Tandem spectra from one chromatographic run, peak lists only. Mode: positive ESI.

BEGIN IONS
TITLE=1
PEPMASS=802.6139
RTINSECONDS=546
800.6071 100
104.0762 17
802.6140 15
184.0522 14
132.0751 7
185.0559 4
END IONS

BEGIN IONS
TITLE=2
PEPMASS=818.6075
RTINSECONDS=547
816.6021 100
818.6071 47
759.5322 44
184.0519 42
798.5916 33
760.5369 26
104.0763 18
799.5947 15
635.5371 15
146.9569 12
132.0746 9
636.5408 6
613.5558 6
761.5385 5
815.6223 4
757.5188 4
86.0640 4
800.5922 3
614.5569 3
END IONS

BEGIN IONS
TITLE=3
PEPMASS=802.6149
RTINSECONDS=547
800.6072 100
104.0762 16
802.6144 16
184.0525 13
132.0747 7
185.0553 4
END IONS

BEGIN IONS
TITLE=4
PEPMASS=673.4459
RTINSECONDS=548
369.1955 100
673.4492 61
671.4424 47
370.1972 25
355.2134 14
371.2121 12
341.1996 12
350.2946 11
548.5347 11
670.4503 11
530.5263 9
548.5024 8
289.1665 8
264.2564 8
528.5121 7
670.5648 7
415.2061 6
353.1998 6
530.4937 6
549.5343 5
355.1831 5
147.0909 5
END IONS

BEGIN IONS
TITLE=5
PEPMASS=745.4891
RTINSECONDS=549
184.0522 100
745.4888 61
428.3676 15
493.2741 15
185.0546 6
494.2784 4
429.3708 4
END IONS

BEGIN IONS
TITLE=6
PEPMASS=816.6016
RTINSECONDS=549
816.6031 100
759.5339 54
798.5922 31
184.0522 30
760.5364 23
104.0757 22
799.5947 19
146.9566 14
635.5365 13
132.0752 11
814.5968 8
636.5342 7
613.5518 6
745.4876 5
761.5405 5
86.0622 5
800.5986 5
757.5128 4
746.4903 4
614.5568 3
85.0666 2
813.5523 2
END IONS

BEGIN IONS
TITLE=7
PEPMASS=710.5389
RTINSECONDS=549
710.5381 100
646.5389 29
708.1694 18
647.5437 12
707.1715 12
454.2918 9
390.2913 8
392.3079 5
352.3131 4
416.3162 4
408.3010 3
707.4978 3
648.5447 2
455.2998 2
184.0519 2
353.3161 2
708.6149 2
391.2986 2
708.5088 2
124.0588 2
428.3665 2
108.0168 1
END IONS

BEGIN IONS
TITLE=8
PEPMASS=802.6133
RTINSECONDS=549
800.6066 100
104.0761 16
184.0522 15
802.6136 15
132.0748 6
185.0545 4
END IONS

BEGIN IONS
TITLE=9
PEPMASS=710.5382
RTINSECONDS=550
710.5378 100
646.5385 38
647.5425 17
392.3068 7
708.1694 6
408.3015 5
707.1696 5
648.5455 4
390.2932 3
393.3101 3
454.2917 2
409.3064 2
352.3142 2
184.0524 2
707.5012 1
END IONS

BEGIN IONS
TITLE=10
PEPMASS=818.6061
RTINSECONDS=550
816.6015 100
184.0525 53
818.6060 50
759.5327 47
760.5365 27
798.5912 26
146.9568 17
104.0759 16
799.5943 16
635.5383 13
132.0745 9
761.5397 7
613.5560 7
636.5421 6
800.5953 5
815.5895 4
757.5211 4
86.0626 4
614.5616 3
END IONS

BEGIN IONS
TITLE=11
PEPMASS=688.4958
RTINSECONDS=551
688.4937 100
438.2938 37
368.3079 36
624.4951 29
350.2949 24
685.4429 21
432.3091 17
414.2978 15
625.5012 15
374.2958 12
686.4662 12
108.0177 11
606.5433 9
439.3000 8
369.3095 8
354.2046 8
355.2099 8
351.3005 8
433.3141 7
652.5297 6
359.2144 6
297.2646 6
END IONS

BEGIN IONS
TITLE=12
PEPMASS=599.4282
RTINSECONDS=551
343.1782 100
597.4479 99
599.4311 56
371.2112 26
344.1814 25
596.4352 20
341.1992 19
372.2115 9
345.2302 7
325.1652 6
255.1407 6
147.0914 6
285.2064 6
596.5947 5
283.1778 5
342.2027 5
345.1881 5
340.1873 4
157.0770 4
163.1247 4
339.1852 3
299.1862 3
END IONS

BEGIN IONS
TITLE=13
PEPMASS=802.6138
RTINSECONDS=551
800.6068 100
184.0524 16
802.6132 16
104.0761 16
132.0751 8
185.0558 4
END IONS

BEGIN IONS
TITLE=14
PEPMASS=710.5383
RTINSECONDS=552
710.5380 100
646.5393 36
647.5432 15
408.3024 5
353.1648 4
392.3078 4
390.2906 4
648.5463 3
454.2931 3
391.2945 2
708.1699 2
393.3105 1
707.1709 1
END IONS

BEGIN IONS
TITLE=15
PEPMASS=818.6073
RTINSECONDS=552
816.6023 100
818.6075 55
759.5327 54
184.0525 49
760.5366 27
798.5927 27
104.0760 19
146.9571 16
799.5966 15
635.5396 14
132.0745 10
613.5577 9
636.5425 7
815.5905 6
761.5410 6
800.5994 5
86.0621 5
614.5602 4
757.5157 4
763.5167 3
END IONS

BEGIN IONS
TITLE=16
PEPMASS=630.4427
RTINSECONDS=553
627.4375 100
630.4472 80
628.4492 46
343.2155 21
575.4266 20
627.5311 13
628.6077 13
628.5331 12
339.1810 11
371.1757 11
567.4395 11
371.2057 11
373.1932 11
325.2041 10
344.2125 9
429.2672 9
357.1955 8
375.2040 8
491.4089 8
135.0894 8
341.2005 7
428.3696 7
END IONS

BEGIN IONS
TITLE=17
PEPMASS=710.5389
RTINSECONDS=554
710.5381 100
646.5397 29
647.5425 13
390.2907 10
454.2918 7
276.2547 4
391.2949 3
648.5443 3
353.1643 3
455.2939 2
575.5023 1
392.3041 1
708.1732 1
695.5181 1
END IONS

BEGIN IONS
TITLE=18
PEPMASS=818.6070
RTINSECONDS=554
816.6022 100
818.6061 59
759.5327 49
184.0524 42
798.5909 28
760.5374 27
104.0760 20
799.5953 16
635.5375 15
146.9571 14
815.5886 12
750.5517 10
132.0748 9
636.5427 7
761.5425 7
613.5546 7
800.5969 7
751.5556 7
86.0619 5
757.5193 4
763.5162 3
614.5623 3
END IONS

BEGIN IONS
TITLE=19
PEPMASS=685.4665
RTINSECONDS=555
685.4667 100
369.1957 18
429.2194 8
625.4447 6
370.1993 4
682.5972 3
626.4482 2
387.2063 2
430.2215 2
683.6024 2
297.1730 1
329.1995 1
213.1081 1
683.4363 1
371.2092 1
353.1991 1
388.2078 1
343.1800 1
683.5121 1
627.4604 1
END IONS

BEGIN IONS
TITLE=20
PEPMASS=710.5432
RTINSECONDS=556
710.5388 100
355.1799 49
276.2554 32
646.5400 26
390.2929 12
647.5434 12
460.2184 10
356.1811 10
454.2910 9
333.1964 7
277.2602 7
390.3273 7
272.2441 6
708.6049 5
530.4908 5
708.5238 5
294.2663 5
184.0523 4
353.1683 4
707.5107 4
428.3676 4
708.4733 4
END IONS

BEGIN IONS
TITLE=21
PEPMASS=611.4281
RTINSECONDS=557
355.1789 100
611.4279 91
356.1825 23
297.1939 14
84.9944 10
337.1671 9
311.1868 5
195.1544 4
593.4179 4
177.1422 3
END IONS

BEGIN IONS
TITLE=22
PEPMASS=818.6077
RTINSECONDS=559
816.6021 100
759.5312 62
818.6064 55
184.0523 40
760.5372 29
798.5904 29
635.5363 21
104.0757 20
146.9568 17
799.5971 16
815.5854 13
132.0738 10
636.5450 9
613.5585 9
761.5434 8
328.3101 5
321.2322 5
800.5993 4
614.5579 4
86.0635 4
END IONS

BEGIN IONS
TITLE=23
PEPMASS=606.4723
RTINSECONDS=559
355.1786 100
337.1665 11
149.0711 8
311.1897 6
175.0901 6
159.0921 5
593.4176 5
297.1720 4
211.1318 4
187.0910 4
269.1761 3
351.1467 3
161.0739 3
279.1612 3
603.4584 3
END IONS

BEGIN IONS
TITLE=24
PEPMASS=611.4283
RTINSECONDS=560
355.1791 100
611.4278 90
297.1935 25
356.1823 23
84.9943 21
337.1683 10
195.1547 8
177.1418 7
357.1906 6
311.1872 5
144.0764 5
239.2198 4
298.1974 4
257.2333 4
593.4165 4
609.4136 3
END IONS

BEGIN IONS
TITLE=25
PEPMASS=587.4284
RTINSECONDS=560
587.4276 100
331.1781 50
332.1818 11
569.4182 7
585.4489 5
313.1660 4
570.4174 3
584.4338 2
END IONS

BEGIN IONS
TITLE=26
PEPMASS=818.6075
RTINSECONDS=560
816.6024 100
759.5328 64
818.6071 60
184.0524 45
760.5356 35
798.5945 29
799.5974 20
146.9571 19
635.5367 19
815.5869 16
104.0759 15
132.0746 10
761.5409 8
613.5540 8
636.5460 7
800.5972 6
321.2316 5
86.0626 5
614.5622 5
757.5189 4
814.5847 4
763.5168 3
END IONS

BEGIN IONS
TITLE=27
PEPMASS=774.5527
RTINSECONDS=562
774.5522 100
184.0525 53
185.0554 3
772.6212 3
428.3684 2
612.4960 2
771.5032 2
346.2614 2
END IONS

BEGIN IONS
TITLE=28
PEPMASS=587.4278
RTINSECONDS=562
331.1781 100
587.4268 100
332.1810 21
585.4428 11
584.4315 5
145.0760 3
329.1999 3
END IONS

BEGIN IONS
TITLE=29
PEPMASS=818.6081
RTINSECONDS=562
816.6028 100
184.0525 65
818.6061 63
759.5319 60
798.5931 33
760.5351 32
104.0762 19
635.5389 19
146.9568 18
799.5983 16
815.5872 15
132.0743 12
636.5410 10
613.5562 9
761.5439 8
800.6034 6
614.5576 5
86.0631 5
757.5188 4
185.0566 4
763.5208 4
814.5928 3
END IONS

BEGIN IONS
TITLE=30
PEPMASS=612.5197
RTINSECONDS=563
357.1946 100
612.5193 72
355.1791 21
297.1941 18
358.1980 18
84.9940 13
339.1830 8
609.4143 6
195.1546 5
177.1420 5
356.1825 4
144.0768 3
359.2071 3
298.1974 3
610.4196 3
END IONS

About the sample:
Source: Sarcophyton glaucum
MS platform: maXis
Study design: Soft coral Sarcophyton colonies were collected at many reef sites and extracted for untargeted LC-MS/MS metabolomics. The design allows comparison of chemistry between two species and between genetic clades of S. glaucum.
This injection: extract: dichloromethane-methanol (1:1); latitude and longitude as deposited: 7.27 N, 134.53 E; material: soft coral tissue, dried; method: C18 reverse phase, ESI positive, maXis; genotype: clade F
Data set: Sarcophyton coral samples from Palau
